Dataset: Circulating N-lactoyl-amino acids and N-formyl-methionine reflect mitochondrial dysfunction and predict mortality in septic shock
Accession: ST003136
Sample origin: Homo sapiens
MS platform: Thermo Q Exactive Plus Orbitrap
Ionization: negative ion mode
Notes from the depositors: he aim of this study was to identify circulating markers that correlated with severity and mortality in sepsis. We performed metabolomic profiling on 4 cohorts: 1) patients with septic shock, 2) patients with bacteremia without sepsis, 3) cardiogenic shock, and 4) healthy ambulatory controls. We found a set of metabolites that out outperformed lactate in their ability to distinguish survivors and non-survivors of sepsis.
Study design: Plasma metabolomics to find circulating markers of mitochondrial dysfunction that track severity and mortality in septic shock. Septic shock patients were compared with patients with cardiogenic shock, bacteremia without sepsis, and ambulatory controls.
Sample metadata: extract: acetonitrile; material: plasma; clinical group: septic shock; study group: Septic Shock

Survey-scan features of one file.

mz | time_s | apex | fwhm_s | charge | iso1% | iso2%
197.155 | 87 | 5.6e7 | 5 | 1 | 12 | -
199.170 | 87 | 3.3e7 | 6 | - | - | -
297.243 | 87 | 1.5e7 | 7 | 1 | 18 | -
224.062 | 87 | 1.3e7 | 5 | 2 | 21 | -
269.212 | 87 | 5.2e6 | 5 | 1 | 15 | -
299.259 | 87 | 4.1e6 | 3 | - | - | -
293.212 | 87 | 2.3e6 | 5 | 1 | 24 | -
246.992 | 87 | 1.6e6 | 5 | - | - | -
230.013 | 88 | 2.8e8 | 6 | 1 | 9 | 4
448.168 | 88 | 6.7e6 | 6 | 1 | 21 | 41
195.139 | 88 | 6.7e6 | 6 | 1 | 14 | -
267.197 | 88 | 3.8e6 | 5 | 1 | 16 | -
188.002 | 90 | 5.2e6 | 6 | 1 | 5 | -
183.139 | 90 | 2.8e6 | 8 | 1 | 12 | -
205.123 | 90 | 1.7e6 | 6 | 1 | 17 | -
159.118 | 90 | 1.5e6 | 6 | 1 | 12 | -
423.173 | 91 | 9.6e7 | 6 | 1 | 20 | 35
137.024 | 91 | 4.3e7 | 8 | 1 | 8 | 1
483.194 | 91 | 2.1e7 | 6 | 1 | 22 | 35
260.023 | 91 | 2.0e7 | 7 | 1 | 9 | 4
421.224 | 91 | 1.8e7 | 7 | 1 | 25 | 4
171.139 | 91 | 1.7e7 | 7 | 1 | 10 | -
293.176 | 91 | 8.9e6 | 7 | 1 | 18 | 2
466.178 | 91 | 7.5e6 | 6 | 1 | 23 | 38
241.181 | 91 | 6.4e6 | 10 | 1 | 17 | -
93.035 | 91 | 3.9e6 | 8 | 1 | 7 | -
193.123 | 91 | 3.8e6 | 6 | 1 | 10 | -
271.228 | 91 | 3.5e6 | 8 | 1 | 17 | -
840.576 | 91 | 3.3e6 | 6 | 1 | 44 | -
192.981 | 91 | 2.3e6 | 7 | - | - | -
404.208 | 91 | 2.0e6 | 6 | 1 | 25 | -
331.192 | 91 | 2.0e6 | 7 | 1 | 30 | -
469.178 | 91 | 1.6e6 | 6 | 1 | 18 | 24
150.056 | 92 | 2.8e7 | 6 | 1 | 9 | -
239.165 | 92 | 7.1e6 | 6 | 1 | 14 | -
380.081 | 92 | 4.1e6 | 7 | 1 | 19 | 3
459.150 | 92 | 1.9e6 | 7 | 1 | 22 | 73
157.087 | 92 | 1.6e6 | 7 | 1 | 11 | -
842.591 | 92 | 1.6e6 | 6 | 1 | 53 | -
291.996 | 92 | 1.6e6 | 7 | - | - | -
169.123 | 93 | 3.6e7 | 7 | 1 | 11 | -
816.577 | 93 | 5.1e6 | 7 | 1 | 51 | -
425.255 | 93 | 2.0e6 | 6 | 1 | 29 | -
157.123 | 94 | 1.1e7 | 5 | 1 | 9 | -
279.614 | 94 | 2.5e6 | 6 | 2 | 25 | -
385.170 | 94 | 1.6e6 | 7 | 1 | 21 | -
213.150 | 95 | 1.9e7 | 5 | 1 | 13 | -
167.108 | 95 | 8.7e6 | 5 | 1 | 11 | -
215.165 | 95 | 6.0e6 | 5 | 1 | 13 | -
155.035 | 95 | 4.5e6 | 7 | 1 | 8 | -
167.035 | 95 | 4.2e6 | 9 | 1 | 9 | -
82.954 | 95 | 3.5e6 | 5 | - | - | -
155.108 | 95 | 3.1e6 | 6 | 1 | 10 | -
445.190 | 95 | 2.8e6 | 7 | 1 | 21 | -
194.046 | 95 | 2.7e6 | 6 | 1 | 10 | -
246.075 | 95 | 2.4e6 | 7 | 2 | 23 | -
232.059 | 95 | 2.4e6 | 7 | 2 | 20 | -
148.040 | 95 | 1.7e6 | 5 | - | - | -
111.045 | 95 | 1.5e6 | 6 | - | - | -
143.108 | 96 | 5.1e7 | 6 | 1 | 9 | -
165.092 | 96 | 2.2e7 | 5 | 1 | 11 | -
187.134 | 96 | 1.7e7 | 6 | 1 | 10 | -
437.085 | 96 | 2.9e6 | 5 | 1 | 20 | 8
211.134 | 96 | 2.9e6 | 5 | 1 | 15 | -
464.163 | 96 | 2.7e6 | 3 | 1 | 20 | 34
151.040 | 96 | 2.3e6 | 6 | 1 | 9 | -
107.050 | 96 | 2.2e6 | 6 | 1 | 7 | -
443.175 | 96 | 1.9e6 | 6 | 1 | 22 | -
273.030 | 96 | 1.8e6 | 3 | - | - | -
885.550 | 96 | 1.7e6 | 3 | 1 | 52 | 18
241.087 | 96 | 1.7e6 | 5 | - | - | -
170.074 | 96 | 1.7e6 | 5 | 1 | 13 | -
437.152 | 98 | 7.1e6 | 6 | 1 | 21 | 34
453.177 | 98 | 2.5e6 | 5 | 1 | 27 | -
182.046 | 99 | 1.5e7 | 12 | 1 | 9 | -
129.056 | 100 | 1.1e8 | 15 | 1 | 7 | 1
439.168 | 100 | 4.9e6 | 6 | 1 | 20 | 33
423.239 | 100 | 3.3e6 | 6 | 1 | 27 | -
500.148 | 100 | 2.0e6 | 6 | 1 | 20 | 34
358.076 | 100 | 1.9e6 | 6 | 1 | 18 | -
254.623 | 103 | 6.8e6 | 6 | 2 | 31 | -
582.378 | 103 | 1.8e6 | 5 | 1 | 31 | -
233.039 | 105 | 2.1e7 | 32 | 1 | 11 | 4
330.092 | 105 | 1.9e7 | 32 | 1 | 15 | 2
579.151 | 105 | 6.5e6 | 6 | 1 | 26 | 4
375.113 | 105 | 2.9e6 | 31 | 1 | 18 | -
516.157 | 106 | 1.4e8 | 32 | 1 | 26 | 3
472.166 | 106 | 6.2e6 | 32 | 1 | 24 | -
554.346 | 107 | 4.4e6 | 6 | 1 | 27 | 5
263.023 | 108 | 5.0e6 | 12 | 1 | 9 | 4
141.092 | 109 | 3.7e6 | 14 | 1 | 9 | -
185.118 | 110 | 3.6e6 | 9 | 1 | 12 | -
358.076 | 110 | 1.5e6 | 8 | 1 | 17 | -
133.992 | 113 | 2.4e6 | 8 | 1 | 5 | 4
155.002 | 114 | 3.8e6 | 12 | 1 | 3 | 4
222.992 | 114 | 2.2e6 | 9 | 1 | 6 | -
205.044 | 115 | 6.2e6 | 15 | 1 | 11 | 5
115.040 | 116 | 2.2e7 | 14 | 1 | 5 | 1
115.076 | 120 | 3.0e6 | 14 | 1 | 8 | -
599.099 | 121 | 3.7e7 | 15 | 1 | 25 | 9
816.209 | 121 | 3.9e6 | 17 | 1 | 40 | 16
255.056 | 123 | 3.5e7 | 20 | 1 | 10 | 4
80.917 | 124 | 1.6e6 | 3 | - | - | -
121.029 | 125 | 1.6e6 | 6 | - | - | -
159.103 | 127 | 7.3e6 | 21 | 1 | 10 | -
299.046 | 128 | 1.4e8 | 20 | 1 | 10 | 4
165.056 | 128 | 1.4e7 | 19 | 1 | 10 | -
378.972 | 128 | 8.7e6 | 12 | 1 | 11 | 99
138.056 | 128 | 3.9e6 | 20 | - | - | -
207.089 | 128 | 2.4e6 | 17 | 1 | 10 | -
151.040 | 130 | 3.3e6 | 19 | 1 | 9 | -
80.917 | 132 | 5.8e6 | 12 | - | - | -
78.919 | 132 | 5.2e6 | 10 | - | - | -
254.623 | 134 | 4.1e6 | 28 | - | - | -
423.069 | 134 | 1.9e6 | 17 | 1 | 20 | 10
151.051 | 135 | 1.1e7 | 12 | 1 | 7 | -
211.072 | 135 | 6.6e6 | 10 | 1 | 13 | 1
121.029 | 135 | 2.2e6 | 13 | - | - | -
273.972 | 135 | 2.0e6 | 7 | 1 | 11 | 106
107.050 | 135 | 1.9e6 | 14 | - | - | -
101.025 | 136 | 4.2e6 | 12 | 1 | 5 | -
494.099 | 137 | 1.7e6 | 12 | 1 | 21 | -
267.124 | 138 | 8.4e6 | 18 | 1 | 15 | -
461.218 | 138 | 1.7e6 | 26 | - | - | -
194.046 | 142 | 8.2e7 | 21 | 1 | 9 | 1
131.071 | 142 | 2.1e7 | 19 | 1 | 7 | 1
150.056 | 142 | 5.9e6 | 18 | 1 | 9 | -
554.346 | 142 | 2.1e6 | 21 | 1 | 32 | 7
204.067 | 143 | 8.2e6 | 24 | 1 | 12 | -
389.100 | 143 | 2.8e6 | 13 | 1 | 21 | 4
101.061 | 143 | 1.9e6 | 28 | - | - | -
174.056 | 143 | 1.6e6 | 14 | 1 | 12 | -
165.042 | 152 | 1.1e7 | 7 | 1 | 7 | -
453.147 | 152 | 2.3e6 | 10 | 1 | 20 | 35
94.981 | 152 | 2.1e6 | 8 | - | - | -
236.093 | 154 | 9.4e6 | 8 | 1 | 12 | 1
87.009 | 154 | 3.4e6 | 5 | - | - | -
319.140 | 154 | 2.0e6 | 18 | 1 | 16 | -
285.207 | 154 | 1.7e6 | 11 | 1 | 18 | -
208.062 | 155 | 4.0e6 | 9 | 1 | 10 | -
170.082 | 155 | 3.9e6 | 8 | 1 | 7 | -
202.109 | 155 | 3.8e6 | 11 | - | - | -
268.029 | 155 | 3.0e6 | 11 | 1 | 13 | 6
206.082 | 155 | 2.6e6 | 9 | 1 | 12 | -
328.162 | 155 | 2.4e6 | 7 | 2 | 39 | -
389.091 | 156 | 3.0e6 | 11 | 1 | 18 | 4
305.161 | 156 | 2.6e6 | 13 | 1 | 16 | -
259.028 | 156 | 2.5e6 | 11 | 1 | 12 | -
288.620 | 156 | 2.4e6 | 9 | 2 | 30 | -
233.039 | 156 | 1.8e6 | 9 | 1 | 12 | -
469.172 | 156 | 1.6e6 | 15 | 1 | 27 | -
90.019 | 157 | 1.6e7 | 8 | - | - | -
488.125 | 157 | 9.3e6 | 9 | 1 | 23 | 4
368.081 | 157 | 9.2e6 | 16 | 1 | 19 | 5
331.176 | 157 | 8.8e6 | 16 | 1 | 20 | 3
330.092 | 157 | 2.1e6 | 9 | 1 | 19 | -
232.028 | 157 | 1.6e6 | 13 | 1 | 9 | 6
149.028 | 158 | 5.6e6 | 10 | 1 | 6 | 4
232.976 | 158 | 3.9e6 | 12 | 1 | 7 | 4
448.307 | 158 | 3.8e6 | 21 | 1 | 30 | 4
245.093 | 160 | 3.4e8 | 23 | 1 | 14 | 1
87.009 | 160 | 6.7e7 | 10 | 1 | 4 | 1
246.091 | 160 | 2.6e6 | 24 | - | - | -
203.083 | 160 | 2.6e6 | 23 | 1 | 14 | -
197.068 | 160 | 2.1e6 | 13 | - | - | -
577.277 | 160 | 2.0e6 | 19 | 1 | 30 | 7
491.194 | 161 | 6.5e7 | 19 | 1 | 28 | 5
281.070 | 161 | 1.9e6 | 9 | 1 | 16 | 37
90.019 | 166 | 1.3e7 | 5 | - | - | -
513.175 | 166 | 4.0e6 | 26 | - | - | -
210.044 | 166 | 3.6e6 | 20 | 1 | 7 | 5
117.056 | 168 | 5.6e7 | 21 | 1 | 0 | -
269.151 | 168 | 7.9e6 | 23 | 1 | 16 | -
221.067 | 168 | 3.0e6 | 12 | 1 | 11 | -
87.009 | 169 | 5.3e7 | 10 | - | - | -
131.071 | 169 | 3.4e6 | 5 | - | - | -
118.059 | 172 | 3.0e6 | 21 | 1 | 12 | -
424.152 | 177 | 3.7e6 | 12 | 1 | 26 | 5
94.981 | 177 | 2.6e6 | 13 | - | - | -
170.997 | 177 | 2.2e6 | 14 | 1 | 4 | 5
133.051 | 177 | 1.7e6 | 19 | - | - | -
151.061 | 178 | 3.1e6 | 10 | 1 | 7 | -
527.189 | 179 | 1.6e6 | 8 | 1 | 31 | -
131.071 | 180 | 6.0e6 | 19 | - | - | -
427.151 | 180 | 2.0e6 | 7 | 1 | 26 | -
161.046 | 182 | 2.5e6 | 19 | 1 | 8 | -
137.024 | 185 | 2.4e6 | 18 | 1 | 7 | -
141.017 | 187 | 3.7e6 | 30 | 1 | 5 | -
425.120 | 191 | 3.0e6 | 8 | 1 | 20 | 3
135.031 | 191 | 2.6e6 | 7 | - | - | -
92.928 | 192 | 3.7e6 | 5 | - | - | -
188.035 | 193 | 2.1e7 | 8 | 1 | 11 | -
177.023 | 193 | 7.8e6 | 22 | 1 | 7 | 4
243.062 | 193 | 5.0e6 | 9 | 1 | 10 | -
113.055 | 193 | 4.1e6 | 3 | 1 | 7 | -
144.045 | 193 | 4.0e6 | 8 | 1 | 9 | -
178.051 | 194 | 1.3e8 | 10 | 1 | 10 | -
279.039 | 194 | 5.4e7 | 8 | 1 | 10 | 33
214.028 | 194 | 5.4e6 | 8 | 1 | 9 | 33
211.061 | 194 | 4.8e6 | 9 | 1 | 13 | -
231.010 | 194 | 4.2e6 | 7 | 1 | 6 | 35
134.895 | 194 | 3.4e6 | 17 | - | - | -
134.061 | 194 | 3.2e6 | 12 | 1 | 8 | -
181.041 | 194 | 1.5e6 | 13 | - | - | -
112.052 | 196 | 1.2e8 | 10 | 1 | 5 | -
193.062 | 198 | 7.4e6 | 9 | 1 | 9 | -
239.093 | 198 | 3.0e6 | 13 | 1 | 11 | -
279.099 | 198 | 2.7e6 | 9 | 1 | 15 | 5
181.044 | 198 | 2.4e6 | 8 | 1 | 13 | -
257.151 | 198 | 2.0e6 | 10 | 1 | 13 | -
148.028 | 199 | 1.9e7 | 8 | 1 | 5 | 34
217.027 | 199 | 1.2e7 | 10 | 1 | 11 | 35
92.928 | 199 | 6.7e6 | 20 | - | - | -
267.135 | 199 | 2.7e6 | 13 | 1 | 15 | -
181.051 | 200 | 4.1e8 | 10 | 1 | 10 | 1
255.135 | 200 | 2.9e7 | 15 | 1 | 13 | 1
135.045 | 200 | 6.9e6 | 9 | 1 | 9 | -
163.040 | 200 | 6.3e6 | 10 | 1 | 9 | -
249.088 | 200 | 6.3e6 | 12 | 1 | 14 | -
261.088 | 200 | 6.2e6 | 14 | 1 | 15 | 2
94.925 | 200 | 5.1e6 | 26 | - | - | -
188.093 | 200 | 2.6e6 | 14 | 1 | 13 | -
176.039 | 200 | 2.4e6 | 25 | 1 | 6 | -
134.037 | 200 | 1.8e6 | 10 | 1 | 9 | -
197.045 | 201 | 3.5e6 | 10 | 1 | 10 | -
185.022 | 203 | 1.7e6 | 13 | 1 | 6 | 36
281.055 | 204 | 3.9e7 | 8 | 1 | 10 | 32
346.092 | 204 | 2.1e6 | 8 | 1 | 15 | 31
310.116 | 204 | 1.7e6 | 9 | 1 | 14 | -
245.078 | 205 | 1.6e6 | 8 | 1 | 12 | -
197.032 | 205 | 1.5e6 | 7 | - | - | -
157.037 | 206 | 5.0e6 | 9 | 1 | 5 | -
305.055 | 207 | 4.8e6 | 9 | 1 | 12 | 32
309.102 | 213 | 2.2e6 | 5 | 1 | 13 | -
124.991 | 213 | 1.9e6 | 6 | - | - | -
243.135 | 216 | 2.2e7 | 5 | 1 | 11 | -
89.025 | 216 | 3.8e6 | 9 | - | - | -
262.620 | 216 | 2.1e6 | 6 | - | - | -
180.053 | 217 | 6.2e6 | 8 | 1 | 5 | -
252.088 | 217 | 5.3e6 | 6 | 1 | 14 | -
263.628 | 217 | 3.9e6 | 5 | 2 | 33 | -
92.035 | 217 | 2.8e6 | 9 | - | - | -
159.103 | 217 | 2.3e6 | 6 | 1 | 12 | -
528.264 | 217 | 2.3e6 | 5 | 1 | 31 | -
739.803 | 217 | 1.6e6 | 8 | 1 | 16 | 31
350.088 | 217 | 1.5e6 | 5 | 1 | 18 | -
241.120 | 218 | 1.0e8 | 6 | 1 | 12 | 1
263.104 | 219 | 5.5e8 | 6 | 1 | 14 | 1
145.062 | 219 | 2.2e7 | 5 | 1 | 5 | 9
299.080 | 219 | 1.8e7 | 6 | 1 | 13 | 30
264.101 | 219 | 3.9e6 | 6 | - | - | -
283.082 | 220 | 5.7e7 | 6 | 1 | 14 | 2
196.028 | 220 | 3.9e6 | 7 | - | - | -
319.059 | 220 | 3.1e6 | 7 | 1 | 16 | 28
563.134 | 220 | 3.1e6 | 5 | 1 | 34 | -
166.018 | 220 | 2.4e6 | 8 | - | - | -
102.020 | 220 | 2.2e6 | 8 | - | - | -
138.002 | 220 | 1.9e6 | 6 | - | - | -
128.035 | 220 | 1.8e6 | 7 | - | - | -
124.991 | 221 | 7.3e7 | 3 | 1 | 2 | 5
311.071 | 221 | 6.8e7 | 5 | 1 | 13 | 4
182.028 | 221 | 4.1e7 | 5 | 1 | 8 | 4
106.059 | 221 | 2.4e7 | 5 | 1 | 4 | -
215.073 | 221 | 1.9e7 | 3 | 1 | 8 | -
255.160 | 221 | 9.5e6 | 5 | 1 | 14 | -
253.145 | 221 | 8.7e6 | 9 | 1 | 15 | -
218.092 | 221 | 7.9e6 | 3 | - | - | -
188.093 | 221 | 7.4e6 | 5 | 1 | 8 | -
89.025 | 221 | 6.1e6 | 12 | - | - | -
214.077 | 221 | 4.3e6 | 3 | - | - | -
481.244 | 221 | 3.5e6 | 6 | 1 | 24 | -
222.077 | 221 | 3.3e6 | 5 | - | - | -
167.046 | 221 | 3.2e6 | 6 | - | - | -
196.047 | 221 | 3.0e6 | 5 | - | - | -
313.093 | 221 | 2.8e6 | 5 | 1 | 12 | -
277.002 | 221 | 2.7e6 | 5 | - | - | -
75.009 | 221 | 2.6e6 | 13 | - | - | -
180.012 | 221 | 2.5e6 | 5 | - | - | -
347.047 | 221 | 2.3e6 | 8 | - | - | -
249.044 | 221 | 2.0e6 | 3 | - | - | -
309.055 | 221 | 1.8e6 | 3 | - | - | -
224.057 | 221 | 1.8e6 | 5 | - | - | -
217.096 | 221 | 1.7e6 | 5 | - | - | -
260.096 | 221 | 1.5e6 | 7 | 1 | 12 | -
94.981 | 221 | 1.5e6 | 3 | - | - | -
103.040 | 222 | 8.3e7 | 6 | 1 | 6 | 1
151.026 | 222 | 1.8e7 | 6 | 1 | 5 | -
101.025 | 222 | 8.0e6 | 6 | 1 | 5 | -
300.039 | 222 | 5.8e6 | 6 | 1 | 8 | -
183.139 | 222 | 4.2e6 | 6 | 1 | 10 | -
92.035 | 222 | 3.8e6 | 12 | - | - | -
251.129 | 222 | 3.4e6 | 6 | 1 | 17 | -
234.081 | 222 | 3.1e6 | 6 | 1 | 10 | -
231.992 | 222 | 3.0e6 | 6 | - | - | -
197.068 | 222 | 2.5e6 | 9 | 1 | 8 | -
93.997 | 222 | 1.6e6 | 3 | - | - | -
326.088 | 224 | 5.5e7 | 5 | 1 | 15 | 2
195.033 | 224 | 5.2e6 | 7 | 1 | 7 | 4
204.070 | 224 | 2.6e6 | 5 | - | - | -
180.034 | 224 | 2.5e6 | 5 | - | - | -
362.065 | 224 | 1.7e6 | 6 | - | - | -
187.061 | 224 | 1.7e6 | 6 | - | - | -
548.123 | 225 | 7.9e6 | 6 | 1 | 30 | 4
253.083 | 225 | 4.1e6 | 5 | 1 | 10 | -
584.100 | 225 | 1.6e6 | 6 | 1 | 30 | 40
194.046 | 226 | 8.8e7 | 6 | 1 | 10 | -
230.997 | 226 | 1.2e7 | 5 | 1 | 9 | 3
92.928 | 226 | 6.8e6 | 8 | - | - | -
464.302 | 226 | 6.4e6 | 6 | 1 | 29 | 4
230.023 | 226 | 4.3e6 | 5 | 1 | 9 | 32
100.004 | 226 | 4.1e6 | 5 | - | - | -
93.035 | 226 | 2.7e6 | 3 | 1 | 12 | -
150.056 | 226 | 2.2e6 | 8 | 1 | 9 | -
305.055 | 226 | 2.1e6 | 6 | 1 | 12 | 27
421.125 | 226 | 1.5e6 | 6 | 1 | 24 | -
274.003 | 227 | 1.2e8 | 5 | 1 | 10 | 4
345.156 | 227 | 1.6e7 | 6 | 1 | 17 | 3
232.976 | 227 | 3.0e6 | 6 | - | - | -
305.034 | 227 | 2.4e6 | 5 | 1 | 11 | -
136.892 | 227 | 1.9e6 | 5 | - | - | -
381.132 | 227 | 1.8e6 | 5 | 1 | 19 | 35
216.981 | 228 | 1.7e8 | 5 | 1 | 7 | 5
137.024 | 228 | 5.1e6 | 5 | 1 | 9 | -
134.895 | 229 | 7.5e6 | 8 | - | - | -
246.992 | 231 | 1.0e7 | 7 | 1 | 8 | 4
181.072 | 231 | 2.1e6 | 7 | 1 | 8 | -
307.119 | 232 | 6.4e6 | 5 | 1 | 17 | 2
336.073 | 232 | 2.6e6 | 7 | 1 | 15 | -
195.052 | 232 | 1.9e6 | 5 | - | - | -
159.103 | 232 | 1.8e6 | 5 | 1 | 8 | -
117.056 | 234 | 5.8e6 | 6 | 1 | 6 | -
133.051 | 234 | 3.9e6 | 7 | 1 | 6 | -
308.078 | 234 | 2.3e6 | 6 | 1 | 15 | -
99.046 | 237 | 2.0e6 | 6 | 1 | 5 | -
261.088 | 237 | 2.0e6 | 9 | 1 | 14 | -
160.062 | 238 | 2.1e6 | 7 | 1 | 6 | -
131.071 | 239 | 3.2e6 | 6 | 1 | 6 | -
141.017 | 241 | 5.3e6 | 19 | - | - | -
232.976 | 241 | 2.3e6 | 6 | 1 | 8 | -
300.040 | 242 | 5.4e6 | 5 | 1 | 9 | 4
230.997 | 242 | 3.7e6 | 6 | 1 | 8 | 4
203.083 | 243 | 6.3e7 | 6 | 1 | 12 | -
165.019 | 243 | 1.6e7 | 6 | 1 | 8 | -
121.029 | 243 | 4.4e6 | 5 | 1 | 8 | -
261.041 | 243 | 1.9e6 | 6 | 1 | 11 | 31
188.056 | 244 | 1.1e7 | 6 | 1 | 8 | -
443.156 | 244 | 3.4e6 | 5 | 1 | 22 | -
539.250 | 244 | 2.1e6 | 5 | 1 | 29 | -
155.010 | 244 | 1.6e6 | 7 | - | - | -
111.020 | 244 | 1.6e6 | 7 | - | - | -
349.017 | 245 | 2.1e7 | 5 | 1 | 11 | 7
131.035 | 245 | 3.8e6 | 5 | - | - | -
87.045 | 245 | 3.6e6 | 5 | - | - | -
283.119 | 245 | 2.7e6 | 6 | 1 | 15 | -
541.266 | 245 | 2.4e6 | 6 | 1 | 31 | -
89.014 | 245 | 1.5e6 | 9 | - | - | -
164.072 | 246 | 1.2e8 | 6 | 1 | 10 | -
216.981 | 246 | 7.6e6 | 5 | 1 | 5 | 5
215.033 | 246 | 6.2e6 | 7 | 1 | 6 | 26
89.021 | 246 | 4.7e6 | 8 | - | - | -
274.003 | 246 | 3.5e6 | 5 | - | - | -
147.045 | 246 | 2.5e6 | 6 | - | - | -
196.047 | 246 | 2.3e6 | 6 | - | - | -
277.074 | 246 | 2.2e6 | 7 | 1 | 12 | -
257.035 | 246 | 2.1e6 | 6 | - | - | -
137.024 | 246 | 2.0e6 | 5 | - | - | -
350.001 | 246 | 1.7e6 | 5 | - | - | -
221.012 | 248 | 5.9e6 | 7 | 1 | 4 | 2
89.025 | 249 | 1.8e9 | 8 | 1 | 3 | 1
92.035 | 249 | 1.9e8 | 7 | 1 | 0 | 1
187.042 | 249 | 7.2e7 | 9 | 1 | 7 | 1
90.028 | 249 | 6.2e7 | 10 | - | - | -
186.045 | 249 | 1.9e7 | 9 | 1 | 9 | 26
190.052 | 249 | 1.3e7 | 9 | 1 | 4 | 2
179.056 | 249 | 7.6e6 | 7 | 1 | 10 | -
261.007 | 249 | 7.5e6 | 8 | 1 | 9 | 3
87.009 | 249 | 5.4e6 | 9 | - | - | -
201.038 | 249 | 4.2e6 | 9 | 1 | 7 | -
719.888 | 249 | 3.9e6 | 7 | 1 | 20 | 67
189.056 | 249 | 3.7e6 | 8 | - | - | -
71.014 | 249 | 2.2e6 | 7 | - | - | -
364.128 | 249 | 1.9e6 | 6 | - | - | -
328.151 | 250 | 3.7e6 | 6 | 1 | 12 | -
279.098 | 250 | 2.5e6 | 5 | 1 | 20 | -
391.028 | 250 | 2.4e6 | 5 | 1 | 25 | -
103.040 | 251 | 7.4e7 | 5 | 1 | 4 | 11
89.053 | 251 | 4.0e6 | 5 | - | - | -
201.057 | 251 | 3.8e6 | 6 | 1 | 7 | 13
131.071 | 252 | 2.2e6 | 7 | - | - | -
130.087 | 255 | 1.3e8 | 6 | 1 | 7 | -
92.035 | 255 | 5.8e7 | 9 | - | - | -
189.040 | 255 | 3.1e6 | 5 | - | - | -
86.208 | 256 | 4.6e6 | 3 | - | - | -
865.879 | 257 | 1.2e7 | 7 | 1 | 25 | 6
906.942 | 257 | 2.8e6 | 6 | 1 | 27 | -
775.849 | 258 | 1.6e8 | 7 | 1 | 19 | 3
835.869 | 258 | 3.8e7 | 7 | 1 | 23 | -
126.905 | 258 | 1.7e7 | 7 | - | - | -
811.824 | 258 | 1.5e7 | 8 | 1 | 20 | 33
130.051 | 258 | 1.5e7 | 6 | 1 | 6 | -
